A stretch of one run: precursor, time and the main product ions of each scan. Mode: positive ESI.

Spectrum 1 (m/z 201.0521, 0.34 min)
strong (>30%): 98.983 127.013 201.050
medium (5-30%): 80.973 119.070
weak (<5%): 71.051 75.054 82.991 101.059 137.091 165.086 183.057 183.097

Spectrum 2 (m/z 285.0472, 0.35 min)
strong (>30%): 71.039 177.044 179.041
medium (5-30%): 73.035 88.064 90.062 105.093 136.038 142.088 152.057 153.058 184.101 239.096 243.126 249.148 249.166 250.139 267.142 267.202 285.043
weak (<5%): 116.957 267.114

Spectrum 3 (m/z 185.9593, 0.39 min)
strong (>30%): 185.960
medium (5-30%): 126.024
weak (<5%): 60.047 151.117

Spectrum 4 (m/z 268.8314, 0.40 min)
strong (>30%): 112.896 268.832
medium (5-30%): 104.992 186.995
weak (<5%): 136.062 136.937 137.043 137.059 208.942

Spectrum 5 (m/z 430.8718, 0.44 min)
strong (>30%): 136.940 234.917 332.895
medium (5-30%): 430.871

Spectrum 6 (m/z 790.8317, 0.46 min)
strong (>30%): 316.920 496.898 512.874 594.880 605.549 610.850 790.832
medium (5-30%): 136.940 218.943 234.916 300.950 332.894 398.919 414.896 692.857
weak (<5%): 352.290 430.868 528.853 594.786 632.741 692.769 730.712

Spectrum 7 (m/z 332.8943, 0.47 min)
strong (>30%): 136.941 234.917 332.895

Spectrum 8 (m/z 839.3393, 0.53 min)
strong (>30%): 425.136 453.167
medium (5-30%): 839.340

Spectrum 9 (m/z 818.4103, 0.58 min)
strong (>30%): 415.212 432.239 818.411
medium (5-30%): 119.086 281.138 387.181 404.208
weak (<5%): 135.080

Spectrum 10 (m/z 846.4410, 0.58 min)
strong (>30%): 415.211 432.238
medium (5-30%): 119.086 135.081 281.139 846.441
weak (<5%): 295.118 397.201 413.893

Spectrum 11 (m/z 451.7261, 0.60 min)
strong (>30%): 133.069 183.040 229.005 435.153 435.172 435.193
medium (5-30%): 117.013 353.078 379.127 434.143

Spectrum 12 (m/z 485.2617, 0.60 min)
strong (>30%): 71.062 485.261
medium (5-30%): 425.131
weak (<5%): 89.059 98.978 119.087 124.993 133.088 177.117 185.020 239.154 245.042 282.138 283.177 284.167 284.179 365.093 425.158 443.136 450.352 468.355

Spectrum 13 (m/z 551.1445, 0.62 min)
strong (>30%): 453.167
medium (5-30%): 551.138
weak (<5%): 137.072

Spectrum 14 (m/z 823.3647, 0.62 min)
strong (>30%): 437.194 823.366
medium (5-30%): 409.162
weak (<5%): 453.165

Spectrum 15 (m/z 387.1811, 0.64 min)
strong (>30%): 105.070 331.130 387.185
medium (5-30%): 121.065 175.015 267.122
weak (<5%): 69.037 77.039 79.056 93.072 103.054 119.050 129.057 133.064 147.064 219.140 227.047 231.079 275.066 281.100 369.162

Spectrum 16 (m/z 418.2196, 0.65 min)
strong (>30%): 119.086 120.089 418.220
medium (5-30%): 121.093
weak (<5%): 91.055 92.059 107.087 108.091 118.073 122.094 133.065 134.069 135.081 136.086 137.087 249.117 383.217 383.304 401.199 401.225 401.347

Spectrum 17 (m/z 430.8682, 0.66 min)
strong (>30%): 133.064 297.133
medium (5-30%): 119.085 129.054 151.077 279.122 280.126 413.193 414.199 415.215
weak (<5%): 105.070 120.087 135.081 261.111 263.129 328.998 384.332 413.225 413.294

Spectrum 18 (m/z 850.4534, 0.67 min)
strong (>30%): 416.213 417.216 418.221 433.241 434.245 435.248 850.451
medium (5-30%): 119.086 120.088 415.211 419.222 432.238 436.248 437.191 454.169
weak (<5%): 135.079 281.134 282.138 283.146 438.207 453.162 577.509

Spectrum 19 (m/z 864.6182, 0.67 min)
strong (>30%): 415.206 416.218 417.216 431.202 432.226 433.240 450.171 453.161 679.598
medium (5-30%): 119.088 298.132 415.251 416.195 432.210 434.229 448.228 449.255 450.135 453.189 454.176 689.637 864.617

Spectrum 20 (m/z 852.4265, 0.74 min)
strong (>30%): 437.193 438.198

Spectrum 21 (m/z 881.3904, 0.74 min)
strong (>30%): 453.165 467.183 881.379

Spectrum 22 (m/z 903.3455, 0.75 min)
strong (>30%): 489.136 903.335
medium (5-30%): 453.159 867.362
weak (<5%): 603.534 604.534

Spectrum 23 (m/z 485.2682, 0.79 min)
strong (>30%): 71.062 485.265
weak (<5%): 88.112 119.084 284.174 325.086 453.171 468.359

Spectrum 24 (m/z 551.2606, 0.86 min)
strong (>30%): 551.265
medium (5-30%): 453.166 491.124
weak (<5%): 59.063 136.939 137.070 417.070 438.191

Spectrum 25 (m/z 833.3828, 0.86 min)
strong (>30%): 419.183 833.387
medium (5-30%): 437.193
weak (<5%): 435.158

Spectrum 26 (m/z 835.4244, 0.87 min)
strong (>30%): 421.217 437.194
medium (5-30%): 420.194
weak (<5%): 287.148 419.185 453.168

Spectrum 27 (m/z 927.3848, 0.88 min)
strong (>30%): 513.181 867.362 927.385
medium (5-30%): 453.161 513.123 531.173
weak (<5%): 379.107 437.200 457.171 473.139 495.193 495.216 513.254 515.184 515.208 529.213

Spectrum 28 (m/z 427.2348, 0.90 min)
strong (>30%): 427.236
medium (5-30%): 59.063 410.314
weak (<5%): 89.060 119.085 133.067 133.078 177.117 283.166 283.184 284.178 293.149 324.319 327.204 344.979 409.322

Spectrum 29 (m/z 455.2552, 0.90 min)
strong (>30%): 59.063 455.251
weak (<5%): 453.728

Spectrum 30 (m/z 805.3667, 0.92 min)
strong (>30%): 437.193
medium (5-30%): 391.186 407.183 421.211
weak (<5%): 419.179 421.187 423.152 435.154 745.034

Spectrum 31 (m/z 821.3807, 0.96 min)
strong (>30%): 407.183 437.192 821.383
medium (5-30%): 423.157 453.173 479.243
weak (<5%): 419.182

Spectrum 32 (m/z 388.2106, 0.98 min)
strong (>30%): 315.134 371.200 388.213
medium (5-30%): 129.054 157.102 163.076 175.017 183.115 185.127 203.139 221.150 339.203 353.190 371.257 371.310 371.328
weak (<5%): 133.086 147.066 159.112 219.140 328.075 353.267

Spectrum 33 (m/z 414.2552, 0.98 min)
strong (>30%): 119.086 263.128 397.202
medium (5-30%): 133.065 135.080
weak (<5%): 95.050 102.128 107.086 129.056 157.102 159.117 199.111 207.102 217.122 247.131

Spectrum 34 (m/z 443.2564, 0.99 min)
strong (>30%): 443.258
medium (5-30%): 59.063 119.086 398.204
weak (<5%): 107.089 120.089 135.079 136.082 147.118 199.113 263.126 264.130 323.238 397.194 397.220 426.328

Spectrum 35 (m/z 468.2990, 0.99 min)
strong (>30%): 184.074 395.101 451.164
medium (5-30%): 104.109 227.048 239.151 258.118 275.083 283.177 285.246 331.133 377.090 409.229 423.216 427.146 450.300 451.359
weak (<5%): 125.001 133.087 175.013 313.116 317.092

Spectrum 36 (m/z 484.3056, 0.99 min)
strong (>30%): 88.114 484.306
medium (5-30%): 327.200
weak (<5%): 88.076 100.115 133.086 177.116 397.200 424.182 467.363

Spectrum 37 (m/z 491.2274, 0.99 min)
strong (>30%): 491.233
medium (5-30%): 59.063
weak (<5%): 119.088 409.184 431.175 431.269 432.212 435.182 446.268 456.254 489.700

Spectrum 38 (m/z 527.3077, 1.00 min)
strong (>30%): 527.308
medium (5-30%): 59.062 71.062 338.281 471.131
weak (<5%): 101.103 111.088 129.105 133.065 144.928 398.112 407.199 453.185 454.150 467.187 471.109 509.278 510.257

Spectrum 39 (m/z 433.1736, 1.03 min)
strong (>30%): 119.086 416.214
medium (5-30%): 120.089 135.080 136.084 282.143 415.212 433.177
weak (<5%): 107.086 281.139

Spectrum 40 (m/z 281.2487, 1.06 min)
strong (>30%): 149.023 150.027 151.028 281.251
medium (5-30%): 135.081 206.091 207.091 245.229 263.237
weak (<5%): 55.057 57.071 69.070 95.086 107.086 117.068 121.026 122.031 123.035 123.113 133.063 205.089 263.201

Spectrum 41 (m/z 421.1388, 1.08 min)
strong (>30%): 421.144
medium (5-30%): 348.112 362.236
weak (<5%): 85.030 161.131 231.015 249.027 256.963 256.994 300.982 316.953 338.965 361.148 386.346 403.323 404.169 404.177 404.197 404.358

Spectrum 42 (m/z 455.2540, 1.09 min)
strong (>30%): 59.062 455.252
weak (<5%): 283.281 337.195 395.155 420.333 438.337

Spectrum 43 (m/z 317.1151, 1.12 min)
strong (>30%): 282.251 317.114
medium (5-30%): 256.966 264.237 281.247 300.262
weak (<5%): 57.073 96.090 109.099 124.117 142.133 147.118 156.146 208.174 236.243 245.226 246.234 253.254 254.252 258.254 263.230 299.262

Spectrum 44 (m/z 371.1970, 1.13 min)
strong (>30%): 59.063 371.197
medium (5-30%): 119.082 145.100 157.098 159.019 185.132 221.161 268.258 353.291 354.271
weak (<5%): 86.033 101.065 129.055 133.062 159.117 203.147 215.086 259.203 268.980 289.155 335.290

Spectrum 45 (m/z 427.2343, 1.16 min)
strong (>30%): 59.063 88.112 119.085 367.222
medium (5-30%): 89.114 133.064 160.120 185.120 229.159 262.983 286.233 286.253 335.185 395.184
weak (<5%): 368.394

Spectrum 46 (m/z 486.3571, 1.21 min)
strong (>30%): 88.113 486.359
medium (5-30%): 399.251 441.234 469.261
weak (<5%): 59.063 71.063 72.064 102.133 119.084 119.093 133.061 173.133 299.158 399.236 405.301 427.219 469.361

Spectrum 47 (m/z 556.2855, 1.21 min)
strong (>30%): 257.137 380.145 556.289
medium (5-30%): 133.086 273.129 336.156 371.225 397.143 398.157 414.153 415.254 415.269 437.214 496.180 522.267 522.291
weak (<5%): 228.137 266.138 266.156 369.160 371.244 539.420

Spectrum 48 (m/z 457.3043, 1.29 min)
strong (>30%): 59.063 133.100 161.132 337.204
medium (5-30%): 88.113 107.091 119.084 133.058 135.075 156.138 159.118 177.125 281.146 397.225 397.244 398.221 398.229 440.268 440.362
weak (<5%): 399.237 440.242

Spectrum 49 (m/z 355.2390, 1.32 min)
strong (>30%): 59.062 355.236
medium (5-30%): 119.088 149.023 165.073 187.021 190.908 205.089 232.948 254.167 299.139 337.202 338.177
weak (<5%): 143.013 279.157 293.052 295.180 295.191 313.939 337.276 337.306 338.284

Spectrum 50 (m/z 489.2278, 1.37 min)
strong (>30%): 489.225
medium (5-30%): 59.062 119.084 249.113 250.112 416.218 472.276
weak (<5%): 105.071 120.087 133.064 134.064 135.080 231.096 281.151 292.156 309.168 310.174 369.167 375.112 426.242 431.175 471.282

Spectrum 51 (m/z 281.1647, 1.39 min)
strong (>30%): 149.023 150.025 151.028 281.163
medium (5-30%): 206.088 207.093
weak (<5%): 98.975 121.025 122.031 123.119 152.015 205.086 263.241

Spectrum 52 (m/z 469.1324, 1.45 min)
strong (>30%): 469.132
medium (5-30%): 349.165
weak (<5%): 59.062 133.085 283.171 283.184 299.176 349.201 367.170 409.173 409.201 409.244 451.368 452.346 452.372

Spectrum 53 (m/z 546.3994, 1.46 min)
strong (>30%): 546.395
medium (5-30%): 184.074 529.373
weak (<5%): 121.068 133.086 165.091 247.205 291.235 335.252 339.291 343.193 403.225 403.253 425.159 426.146 426.164 459.234 485.197 485.215 486.084 528.347 529.239

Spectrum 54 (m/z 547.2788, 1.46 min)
strong (>30%): 547.277
medium (5-30%): 59.063 119.086 530.377
weak (<5%): 133.063 177.112 184.074 247.199 291.224 292.246 383.146 403.230 403.258 413.205 425.163 427.128 427.169 442.242 529.250 529.356 530.254 545.640

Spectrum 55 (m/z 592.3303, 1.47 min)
strong (>30%): 592.326
medium (5-30%): 119.085 533.265 547.266
weak (<5%): 129.058 133.066 133.086 178.120 239.086 249.205 251.136 251.152 279.118 367.201 413.186 413.208 512.396 518.316 531.144 532.250 532.328 575.400

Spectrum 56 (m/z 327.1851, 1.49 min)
strong (>30%): 267.163
medium (5-30%): 98.983 119.085 174.991 250.999 309.279 327.188
weak (<5%): 59.068 152.058 153.070 215.022 229.110 233.031 251.040 268.166 285.151 285.173 286.166 291.269 295.229

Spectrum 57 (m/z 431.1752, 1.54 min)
strong (>30%): 431.175
medium (5-30%): 225.041 251.188 273.186 371.268
weak (<5%): 59.064 140.988 147.121 153.064 193.045 223.054 311.211 319.061 322.249 328.182 335.183 371.294 375.110 375.124 385.302 389.145 414.277

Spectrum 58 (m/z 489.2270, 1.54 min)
strong (>30%): 489.229
medium (5-30%): 59.064 105.070 119.049 119.087 369.143 369.171 416.201 472.267
weak (<5%): 129.062 181.057 225.131 249.116 249.131 295.132 301.139 383.157 407.112 415.202 472.287 472.328 487.671

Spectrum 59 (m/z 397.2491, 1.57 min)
strong (>30%): 59.063 397.250
medium (5-30%): 133.065 135.081 256.963
weak (<5%): 69.031 101.021 107.087 119.031 119.084 133.104 159.115 175.117 247.125 263.121 263.139 336.967 337.190 338.970 361.307

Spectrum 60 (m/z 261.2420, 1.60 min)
strong (>30%): 98.974 99.981 140.000 158.994 159.029 160.001
medium (5-30%): 140.977 141.002 141.012 142.087 160.030 160.037 172.946 201.028 201.059 226.221 243.184 244.121 261.243
weak (<5%): 57.068 220.093 242.948

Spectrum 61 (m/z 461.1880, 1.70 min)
strong (>30%): 433.154 461.183
medium (5-30%): 119.084 120.086 281.176 335.175 341.198 349.050 377.085 401.144 405.120 416.217
weak (<5%): 135.079 223.052 279.112 281.142 321.028 341.135 377.106 401.217 405.135 405.172

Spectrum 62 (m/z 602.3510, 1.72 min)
strong (>30%): 602.345
medium (5-30%): 119.085 324.215 421.207 544.343 557.287
weak (<5%): 133.087 177.109 269.115 271.131 289.145 339.285 417.261 417.362 437.204 466.184 485.247 485.261 540.244 540.310 541.218 544.307

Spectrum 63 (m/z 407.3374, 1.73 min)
strong (>30%): 89.061 239.150 389.266
medium (5-30%): 57.075 129.097 133.087 155.005 155.025 167.035 253.251 301.145 347.166 347.231
weak (<5%): 95.083 298.098

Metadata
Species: Mus musculus
Study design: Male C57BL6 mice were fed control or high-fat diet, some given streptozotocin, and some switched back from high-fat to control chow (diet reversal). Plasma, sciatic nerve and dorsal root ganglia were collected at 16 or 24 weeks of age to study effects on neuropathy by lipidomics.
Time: 24 weeks of age
Strain: C57BL/6
Material: sciatic nerve
Treatment: control diet
Title: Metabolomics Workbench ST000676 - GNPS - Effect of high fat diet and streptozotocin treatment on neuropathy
